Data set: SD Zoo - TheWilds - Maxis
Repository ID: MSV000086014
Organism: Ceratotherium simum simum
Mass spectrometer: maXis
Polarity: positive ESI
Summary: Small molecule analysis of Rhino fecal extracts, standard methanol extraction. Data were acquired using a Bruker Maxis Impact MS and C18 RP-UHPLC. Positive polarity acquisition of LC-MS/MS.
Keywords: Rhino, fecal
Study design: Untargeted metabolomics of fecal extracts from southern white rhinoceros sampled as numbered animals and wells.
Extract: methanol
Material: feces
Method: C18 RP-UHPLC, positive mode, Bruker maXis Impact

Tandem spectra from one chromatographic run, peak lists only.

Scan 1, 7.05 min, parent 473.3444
97.0640=503;123.0412=776;123.0785=474;145.1022=800;159.1207=965;181.0807=622;195.1004=580;197.0743=509;223.0716=456;223.0939=598;255.1189=800;355.2208=551;405.1905=568;471.3368=1024;473.3460=10000

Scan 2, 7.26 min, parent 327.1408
79.0582=1431;95.0158=1484;95.0474=1996;109.0636=1466;121.0641=2296;181.0847=1537;184.2039=1961;186.2232=10000;187.2260=3603;209.0820=1501;223.0967=1378;267.1207=2757

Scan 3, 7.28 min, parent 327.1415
97.0657=776;121.0612=646;123.0796=1188;183.0598=638;183.1143=646;184.2074=711;186.2217=10000;187.2248=2125;197.0818=711;237.1094=881;267.1102=670;325.1637=970

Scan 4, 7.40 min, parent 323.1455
97.9940=1638;119.0853=1638;186.2230=10000;193.0811=2306;209.0713=2026;235.1297=3535;265.1013=2134;267.1194=1638;323.1432=2393

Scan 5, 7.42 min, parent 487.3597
91.0529=237;133.1028=1218;134.1055=242;137.0573=228;147.0803=437;163.0761=220;179.0677=262;181.0809=251;183.0682=226;209.0752=407;211.0933=307;237.1115=237;251.0840=220;255.1218=220;485.3164=301;487.3624=10000

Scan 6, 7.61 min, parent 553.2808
123.0417=737;163.0755=371;164.0795=423;191.1046=292;193.1250=333;195.0933=382;209.0776=412;237.1112=494;251.1278=734;312.1562=315;323.1467=423;333.1660=330;365.1892=475;454.2435=348;463.2463=464;478.2369=648;479.2750=419;485.2982=558;515.3113=326;523.2799=356;524.2474=382;525.2645=427;526.2802=315;535.2648=1438;536.2452=318;536.2853=311;550.2462=562;551.2673=3591;551.3652=798;553.2811=10000

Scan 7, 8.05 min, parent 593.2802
123.0419=817;181.0828=403;193.0846=207;195.1019=223;209.0812=285;237.1109=259;251.1286=246;255.1205=307;281.1343=231;295.1580=351;297.1668=241;311.1573=199;461.2327=304;462.2341=202;533.2543=1401;534.2590=815;535.2704=333;564.2433=320;593.2769=10000

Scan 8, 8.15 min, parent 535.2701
123.0419=599;123.0823=321;137.0567=421;153.0908=255;191.0297=305;197.0789=298;209.0784=271;237.1093=447;251.1233=404;255.1175=401;265.1427=374;271.1117=298;279.1279=407;307.1118=282;327.1806=364;403.2012=252;463.2874=285;476.2511=556;507.2719=252;533.3715=404;535.2696=10000

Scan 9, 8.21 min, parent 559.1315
123.0440=377;123.0847=363;139.0679=359;179.1048=662;181.0803=694;195.1001=427;209.0806=626;223.0624=445;235.1248=495;237.1115=908;239.0879=359;255.1218=662;283.1122=363;295.1523=835;309.1704=363;310.2057=354;311.1448=822;329.1540=381;351.2072=367;353.1929=454;557.2904=463;559.1306=10000

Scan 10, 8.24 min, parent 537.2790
123.0409=2044;177.0917=936;181.0853=1237;183.0627=833;191.0657=910;193.0837=1538;195.1010=687;197.0780=782;209.0791=825;221.0760=833;221.1167=971;223.0648=971;225.0437=1194;235.1331=713;237.1067=1495;239.1270=902;251.1281=696;255.1221=765;285.0066=2904;299.0611=1779;307.1525=894;309.1703=704;323.1875=1143;353.1592=868;355.0664=1719;371.1075=756;435.2285=721;437.2687=1169;449.2323=1426;477.2511=825;507.2763=1134;509.2509=851;509.2908=3712;510.2921=953;534.2906=704;535.2716=10000

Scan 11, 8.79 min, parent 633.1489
81.0698=288;123.0436=624;137.0576=343;138.0657=445;181.0840=500;195.0986=387;197.0802=500;209.0768=482;225.1113=358;237.1060=358;238.1150=354;253.1419=369;255.1173=431;295.1527=402;297.1322=347;309.1712=288;323.1484=354;327.1489=328;329.1595=475;356.0750=281;357.0669=307;361.0172=339;631.3313=376;633.1486=10000

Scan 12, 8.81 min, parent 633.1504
123.0403=725;137.0568=489;179.0707=337;181.0831=638;193.1267=217;194.0893=293;195.0992=446;197.0773=831;209.0825=280;211.0942=432;223.0880=331;233.1119=239;237.1090=690;251.1254=383;255.1186=312;295.1516=370;297.1254=272;299.0620=231;311.1494=609;311.1871=228;313.1617=391;325.1671=266;327.1422=272;329.1586=1032;330.1635=234;341.1544=228;357.0651=302;385.1812=234;421.2144=261;630.3944=242;631.3262=340;631.4569=253;633.1494=10000

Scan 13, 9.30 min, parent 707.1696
123.0408=516;137.0553=337;139.0748=244;177.0899=235;181.0860=290;184.8900=208;193.0867=193;195.0950=224;209.0815=195;211.0939=605;223.0917=308;237.1092=476;239.0894=193;251.0900=224;255.1215=230;281.1364=297;285.1306=319;295.1487=490;313.1627=330;325.1335=213;329.1562=713;341.0277=226;349.1281=224;349.1990=213;349.2328=195;355.0661=277;359.0246=241;369.1960=277;381.1811=197;385.1828=361;387.1980=337;399.1690=270;421.1732=210;443.2243=226;705.3672=266;707.1702=10000

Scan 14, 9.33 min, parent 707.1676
123.0443=1190;137.0582=690;165.0539=281;179.1032=445;181.0481=317;181.0852=948;184.8860=292;195.0989=544;197.0786=533;209.0783=332;235.1283=358;253.1427=354;255.1239=354;281.1346=555;293.1813=292;295.1461=500;323.1466=361;329.1583=989;349.1574=434;353.1672=649;357.0672=303;367.1675=317;369.1862=500;383.2057=412;385.1873=547;386.1798=285;387.2101=354;391.2229=321;393.2342=325;397.1825=306;399.1957=460;403.1964=350;405.2542=306;443.2176=412;705.5153=452;707.1695=10000

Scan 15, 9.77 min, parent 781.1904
123.0411=701;137.0575=876;179.0682=367;181.0820=392;193.0826=458;195.0993=418;197.0796=445;209.0791=280;211.0944=314;216.9225=521;226.9518=518;237.1091=609;253.1039=222;253.1438=222;255.1259=371;269.1396=274;285.1331=225;295.1491=643;299.0576=343;307.1522=234;309.1342=291;323.1487=227;329.1575=323;365.1975=352;369.1844=251;381.1849=222;387.2000=369;393.1937=318;405.1913=240;415.1938=258;427.2339=251;437.2116=340;439.2274=296;459.2133=247;779.5015=278;781.1865=10000

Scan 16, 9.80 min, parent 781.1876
123.0413=816;137.0560=1021;181.0824=1006;183.0643=552;184.8885=620;193.0820=591;195.0981=1177;197.0778=928;211.0899=581;216.9231=518;219.1357=611;226.9514=777;237.1090=860;253.0998=782;255.1202=1925;295.1501=743;311.1418=860;329.1759=518;349.1909=567;365.1853=601;369.1901=547;381.1897=1041;385.1795=523;386.1929=528;403.2024=611;421.1831=704;421.2235=586;423.1974=704;425.1813=870;435.2315=523;459.2230=728;467.2588=601;473.2522=630;779.3622=674;779.4276=870;781.1892=10000

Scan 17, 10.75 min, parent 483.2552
121.0628=1603;123.0425=6260;137.0558=2297;151.0739=1248;163.0737=1300;177.0900=2183;179.0675=3452;179.1049=2345;181.0835=5474;183.0617=1561;193.0834=2544;195.0978=4370;197.0777=1577;207.1008=1295;209.0767=3113;209.1161=1786;221.1116=1729;223.0950=2460;235.1295=2720;237.1101=10000;251.1221=2375;253.1057=1436;253.1430=1227;255.1213=1462;267.1210=1823;277.1403=1775;291.1546=1357;293.1720=1373;295.1528=4241;309.1675=2318;311.1457=1775;325.1587=1279;351.1774=1525;353.1938=2173;481.2395=2539;483.2548=3357

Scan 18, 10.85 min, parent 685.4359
123.0410=1011;137.0582=598;158.9646=367;179.0681=262;181.0847=717;183.0620=455;193.0829=254;195.0958=338;197.0776=560;209.0769=414;211.0932=256;216.9225=255;221.1138=266;223.0958=240;226.9517=456;237.1078=619;251.1219=244;253.1057=216;253.1429=249;255.1220=487;293.1378=217;295.1522=504;309.1647=260;311.1511=533;323.1472=309;325.1617=364;327.1393=224;329.1557=684;341.1584=402;353.1913=232;369.1898=506;381.1872=503;385.1815=282;397.1872=250;683.4367=256;685.4354=10000

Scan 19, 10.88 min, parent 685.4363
123.0420=473;137.0573=317;158.9638=201;175.0341=138;181.0838=288;183.0622=139;193.0816=175;195.1000=293;209.0778=260;211.0940=162;216.9216=210;223.0935=158;226.9500=274;235.1298=172;237.1116=430;251.1216=142;253.1383=156;255.1206=256;269.1349=160;295.1546=170;309.1691=131;311.1450=194;313.1628=161;323.1485=198;325.1633=203;327.1415=175;329.1570=313;341.1536=182;343.1728=185;367.1739=168;369.1931=328;381.1883=247;385.1819=186;683.3561=197;683.4252=215;685.4354=10000

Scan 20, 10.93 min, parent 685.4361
123.0414=185;137.0580=184;177.0867=59;179.0676=155;181.0840=172;195.1009=117;197.0791=147;209.0798=165;211.0942=91;216.9214=78;223.0934=77;226.9510=138;237.1103=189;239.0869=62;251.1267=92;253.1079=79;253.1398=81;255.1198=174;267.1209=65;295.1520=72;309.1682=83;311.1470=130;313.1644=65;327.1758=60;329.1591=101;341.1561=85;343.1738=60;367.2074=75;369.1880=96;381.1887=139;383.2054=74;385.1814=84;425.2123=60;683.3231=57;683.4406=77;685.4364=10000

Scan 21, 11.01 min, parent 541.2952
123.0424=10000;137.0562=3804;158.9634=2435;165.0524=1665;165.0916=1721;179.0669=4045;179.1052=3762;181.0824=6230;183.0622=2595;193.0842=2893;195.0999=5698;197.0769=3511;200.9528=1853;205.0441=2644;209.0785=4670;221.1159=2463;223.0943=3228;235.1299=4290;237.1095=9995;239.0895=1943;251.1249=1729;253.1037=1908;255.1195=2900;277.1426=2478;283.1149=2241;293.1351=2192;293.1726=1902;295.1518=7031;307.1533=1770;313.1614=2006;325.1668=1763;351.1743=2213;353.1979=2484;409.2191=2040;539.2780=3774;541.2949=5483

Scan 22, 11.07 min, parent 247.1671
107.0591=617;124.0868=10000;125.0898=617;148.0858=1512;165.1144=1178

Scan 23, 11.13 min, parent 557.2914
90.9753=1621;123.0420=10000;137.0574=2820;158.9646=3015;179.0683=2578;179.1064=1830;181.0834=8584;183.0633=2412;193.0834=2585;195.0980=5654;197.0787=4019;209.0787=2418;211.0941=1892;216.9210=2467;219.1001=1490;221.1116=1857;223.0938=3833;226.9500=3833;235.1281=2446;237.1090=9399;251.1250=1788;253.1406=2322;255.1217=3325;267.1219=2751;283.1150=1636;293.1358=1483;295.1516=8228;309.1652=1920;311.1476=4961;313.1623=2502;353.1919=2397;367.2076=1476;427.2296=1823;555.2709=1559;555.3132=2086;557.2933=3562

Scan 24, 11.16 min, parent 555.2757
121.0615=2346;123.0419=8809;137.0587=4106;158.9638=3179;165.0520=2426;179.0686=2346;179.1051=2373;181.0832=10000;193.0842=2637;195.0997=7861;197.0793=3582;209.0784=3274;216.9207=3240;221.1135=2487;223.0960=3423;235.1305=4099;237.1105=9028;251.1250=4265;253.1071=2925;253.1437=2356;255.1197=4641;279.1200=2583;283.1145=2600;293.1357=2969;295.1175=3250;295.1534=6743;307.1526=2303;309.1650=3887;311.1468=5752;325.1606=4011;353.1949=3188;365.1949=2443;369.1878=2610;552.6350=2338;553.2665=2915;553.3033=4536

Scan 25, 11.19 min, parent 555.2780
90.9779=1588;121.0613=1998;123.0415=10000;132.9878=2063;137.0568=4216;158.9638=2434;165.0518=1870;177.0887=3093;179.0685=3909;179.1053=2563;181.0824=4709;193.0832=4663;195.0972=4932;197.0779=3203;209.0778=3652;211.0908=1653;223.0946=2031;226.9501=2031;235.1285=2114;237.1095=7480;239.1237=1608;251.1264=2852;253.1428=1801;255.1180=3364;267.1182=2217;293.1330=1608;295.1512=3503;307.1516=1877;309.1278=2043;311.1446=3191;325.1581=2101;351.1798=2345;353.1906=1807;367.2130=1562;553.2969=3235;555.2764=2166

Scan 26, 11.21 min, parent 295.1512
90.9767=3608;123.0408=1935;137.0569=490;153.0901=336;158.9651=1080;163.0731=773;179.0675=10000;179.1028=504;180.0724=901;195.0981=1581;196.1023=483;205.0837=533;221.1131=679;223.0954=333;226.9506=372;235.0919=2120;235.1268=923;237.1091=7246;238.1126=1105;249.1105=325;293.1358=1520;293.1710=1370;295.1494=2031

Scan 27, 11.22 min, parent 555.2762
121.0623=1804;123.0421=10000;137.0578=4485;138.0654=1825;158.9639=2013;163.0724=2820;179.0668=2166;179.1019=2173;181.0831=7070;193.0816=2854;195.0995=5913;197.0788=5488;207.1009=1748;209.0776=3079;211.0907=2333;223.0943=2534;226.9514=3816;235.1297=3726;237.1092=9282;239.1251=3140;251.1245=4033;253.1028=2563;255.1181=3169;267.1209=2194;277.1439=1985;293.1385=2256;295.1507=4854;309.1655=2500;311.1467=3259;313.1588=1776;325.1630=2019;351.1780=2869;365.1877=1936;427.2273=2744;553.2890=2939;555.2704=2583

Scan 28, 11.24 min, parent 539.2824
121.0598=431;123.0411=1302;132.9862=312;137.0563=682;163.0719=420;165.0531=351;177.0904=445;179.1055=641;181.0828=1257;193.0824=565;195.1003=956;197.0781=699;200.9531=522;209.0768=433;223.0942=595;235.1296=894;237.1102=1536;251.1255=645;255.1225=369;279.1237=401;281.2960=1934;282.2797=10000;283.2816=2084;293.1732=305;295.1498=968;299.3048=1755;300.3106=442;351.1802=629;365.1907=323;367.1725=385;409.2232=395;411.2333=320;537.2587=529;537.2993=684;537.5314=302;539.2839=676

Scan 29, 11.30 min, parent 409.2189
121.0617=1775;123.0413=4773;163.0741=1857;177.0883=1958;179.0670=6592;179.1028=2578;181.0828=3979;183.0613=1648;193.0843=1743;195.0977=3499;197.0792=1622;205.0463=1470;209.0762=4785;219.0994=1248;221.1160=1736;223.0939=1996;235.0962=1489;235.1314=1242;237.1094=10000;238.1148=1761;249.1087=1451;251.1221=1851;253.1057=1318;277.1402=1964;279.1598=1571;281.1352=1052;291.1583=2693;293.1320=1406;295.1516=3582;323.1441=1394;341.1592=2097;349.2112=1635;351.1770=3284;407.2017=2935;407.2371=1761;409.2224=5000

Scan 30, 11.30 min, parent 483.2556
121.0619=2219;123.0411=7480;137.0572=1984;165.0528=1692;177.0900=1915;179.0678=3342;179.1026=1605;181.0838=5703;183.0626=2087;193.0822=2981;195.0979=4226;197.0768=2700;207.1008=1794;209.0782=4380;209.1141=2115;221.1130=1639;223.0936=4404;235.1284=4541;237.1085=10000;238.1132=1508;249.1061=1388;251.1230=3142;253.1418=1611;265.1042=1841;279.1213=1450;279.1611=1973;281.1013=1278;293.1345=2725;293.1716=1450;295.1499=4783;309.1672=1278;351.1781=2666;353.1909=2576;481.2365=2351;481.2766=2717;483.2555=3040

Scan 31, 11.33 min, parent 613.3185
90.9762=2988;123.0418=9814;137.0585=6631;158.9656=3828;181.0822=7334;183.0617=2849;193.0856=4568;195.0985=8164;197.0777=3713;205.0454=4072;209.0786=5708;221.1164=2664;223.0944=5317;237.1096=10000;239.1234=3103;251.1259=5522;253.1023=4128;255.1186=5767;293.1367=3955;295.1503=5942;307.1511=2502;309.1338=2515;309.1641=4072;311.1465=6206;313.1613=3552;323.1473=3264;325.1670=3540;327.1408=2781;329.1578=4683;341.1561=3323;353.1523=2825;365.1534=2642;369.1882=2803;411.2005=2698;611.3041=4580;613.3148=3494

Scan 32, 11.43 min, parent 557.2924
123.0424=8716;137.0563=4834;138.0615=2003;158.9628=2240;177.0897=1715;179.0678=3066;181.0833=10000;193.0843=2957;195.0993=5498;197.0772=4648;209.0800=3562;211.0943=2217;221.1128=2461;223.0927=2395;226.9533=2676;235.1296=3081;237.1088=8062;238.1155=1907;239.1245=2410;251.1245=3770;253.1077=2062;253.1398=2830;255.1194=5454;293.1346=2277;293.1723=2625;295.1501=5107;309.1652=1693;311.1460=3059;313.1584=3113;325.1595=1685;353.1933=1700;365.1940=2173;367.2099=1951;369.1866=2217;555.2797=3376;557.2900=3792

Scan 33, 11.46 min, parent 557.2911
90.9773=1732;121.0625=2595;123.0417=8486;137.0582=4609;158.9647=4783;163.0709=1611;177.0895=2654;179.0679=3428;179.1049=2200;181.0833=8496;183.0616=2168;193.0840=2812;195.0990=5234;197.0782=5991;209.0772=3428;211.0936=2109;216.9205=1708;223.0932=1777;226.9502=3381;235.1280=1848;237.1089=10000;251.1278=3752;253.1412=2910;255.1189=3357;267.1200=2097;277.1397=1906;293.1368=2161;293.1765=1809;295.1505=5352;296.1545=1803;309.1295=1797;309.1689=2001;311.1464=4072;425.2150=1541;555.2881=3037;557.2931=3535

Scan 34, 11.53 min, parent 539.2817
123.0412=10000;137.0565=2986;151.0746=1904;158.9628=2222;163.0748=1825;165.0522=1912;177.0891=2908;179.0679=4395;179.1039=3140;181.0835=7490;193.0826=2374;195.1000=3118;197.0810=3140;200.9512=3616;205.0445=2576;207.0998=1818;209.0763=4133;211.0953=2598;221.1123=2164;223.0942=4004;235.1308=3103;237.1094=9038;251.1255=4250;253.1046=2035;253.1394=1862;267.1225=2778;277.1428=2006;279.1184=2136;282.2789=6523;293.1342=3037;295.1516=7207;349.1638=2070;351.1801=2460;409.2171=1732;537.2641=3096;539.2838=2864

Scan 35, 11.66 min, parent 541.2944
123.0426=6421;137.0572=4062;163.0731=1925;165.0514=2101;177.0876=2888;179.0668=2246;179.1044=1998;181.0826=7900;193.0845=3779;195.0996=6060;197.0783=4004;200.9504=2159;205.0458=2231;209.0786=5244;209.1139=1947;223.0924=2400;235.1306=4763;237.1089=10000;251.1257=3706;253.1413=1809;255.1214=4639;267.1187=2764;269.1321=2881;277.1382=2510;279.1192=2502;293.1361=2734;293.1749=2283;295.1516=6777;309.1684=3049;311.1446=2532;335.1813=2319;351.1774=3057;353.1942=3508;409.2191=1947;539.2814=3765;541.2907=3916

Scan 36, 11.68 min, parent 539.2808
121.0639=1753;123.0429=2656;137.0581=2097;158.9661=1345;177.0897=2411;179.0683=3872;179.1040=2499;181.0850=4927;183.0607=1549;193.0844=3530;195.0989=6377;197.0760=2003;200.9518=2446;209.0779=2324;211.0935=1963;221.1134=1694;223.0938=3442;226.9498=1410;235.1295=3511;237.1086=10000;251.1249=3040;253.1411=2125;255.1237=1718;267.1207=1578;282.2794=3274;293.1369=1566;293.1724=1910;295.1491=4443;297.1302=1392;307.1489=1671;309.1672=1561;323.1459=1584;351.1776=1490;409.2196=1462;537.2654=2394;539.2834=2120

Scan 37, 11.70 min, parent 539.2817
90.9789=2024;123.0410=9165;137.0569=3311;158.9640=2126;163.0743=1835;177.0890=3337;179.0695=2993;179.1049=2098;181.0830=8735;183.0613=1862;193.0840=3987;195.0992=5151;197.0783=3574;200.9527=2505;209.0792=3738;221.1132=2186;223.0936=5283;235.0973=2045;235.1304=3960;237.1098=10000;251.1232=4673;253.1405=2499;267.1215=3032;279.1218=2491;282.2812=4116;293.1355=3013;293.1723=2539;295.1521=5166;307.1562=2133;309.1678=2722;311.1466=2126;351.1775=3359;353.1933=3318;537.2726=3250;537.3007=3000;539.2828=3074

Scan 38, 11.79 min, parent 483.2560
123.0411=8618;137.0566=3933;139.0720=1359;158.9640=1464;163.0722=1538;177.0900=2279;179.0688=4165;179.1071=2313;181.0838=5161;183.0607=1931;193.0860=3169;195.0993=3840;197.0796=2180;209.0780=3071;209.1125=1660;221.1151=2389;223.0953=3782;235.1328=2957;237.1095=10000;238.1116=1544;249.1144=1342;251.1253=3459;255.1187=2856;267.1218=2019;269.1333=1440;277.1408=2534;293.1352=1741;293.1697=1920;295.1496=4453;311.1454=1677;323.1454=1602;351.1806=1324;353.1945=3232;481.2388=1730;481.2745=2499;483.2563=4343

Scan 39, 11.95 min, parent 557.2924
123.0419=10000;137.0564=2883;138.0616=2042;158.9633=1659;177.0886=2145;179.0676=3037;179.1038=2756;181.0835=7056;183.0637=2036;193.0833=2554;195.0987=4851;197.0782=2852;209.0781=2737;211.0940=3108;223.0932=2942;226.9519=2094;235.1311=1959;237.1091=7192;238.1137=1946;251.1266=3733;253.1037=2917;255.1181=4365;269.1337=1774;271.1141=1736;293.1725=1985;295.1517=4709;309.1701=2112;311.1461=4524;311.1839=1825;313.1600=2131;325.1622=2240;351.1800=2169;367.2058=2400;427.2316=2438;555.2903=2725;557.2874=3369

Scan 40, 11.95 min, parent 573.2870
123.0418=10000;137.0577=4915;151.0720=2218;179.0643=1957;179.1066=1935;181.0834=6372;183.0636=2465;195.0981=4116;197.0773=5664;209.0779=2754;211.0952=3127;223.0938=3030;235.1318=2593;237.1095=5464;239.0894=1589;239.1245=2076;249.1105=1892;251.1236=2260;253.1048=1744;253.1404=2076;255.1197=6318;267.1188=3000;269.1315=1815;283.1162=1914;285.1309=1942;295.1505=3601;309.1312=1787;311.1511=2394;313.1645=1942;323.1434=1935;325.1654=1829;329.1576=4492;367.1711=2097;369.1823=1752;571.3026=2386;573.2940=2465

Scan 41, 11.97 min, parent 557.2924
90.9752=1948;121.0630=1494;123.0413=8247;137.0569=3533;139.0740=2046;158.9641=2354;163.0763=1830;179.0676=3025;179.1029=3030;181.0830=10000;193.0832=2179;195.0999=4121;197.0783=3157;209.0774=2668;211.0949=3052;221.1124=1864;223.0935=3311;226.9506=1837;235.1315=3694;237.1100=7642;237.1467=1697;251.1243=2969;253.1034=1886;255.1212=5078;269.1361=2939;283.1172=2339;293.1382=2172;295.1503=5962;311.1443=4985;329.1559=1879;351.1763=1969;353.1581=1683;367.2076=1648;369.1810=1809;425.2176=3164;555.2870=2815
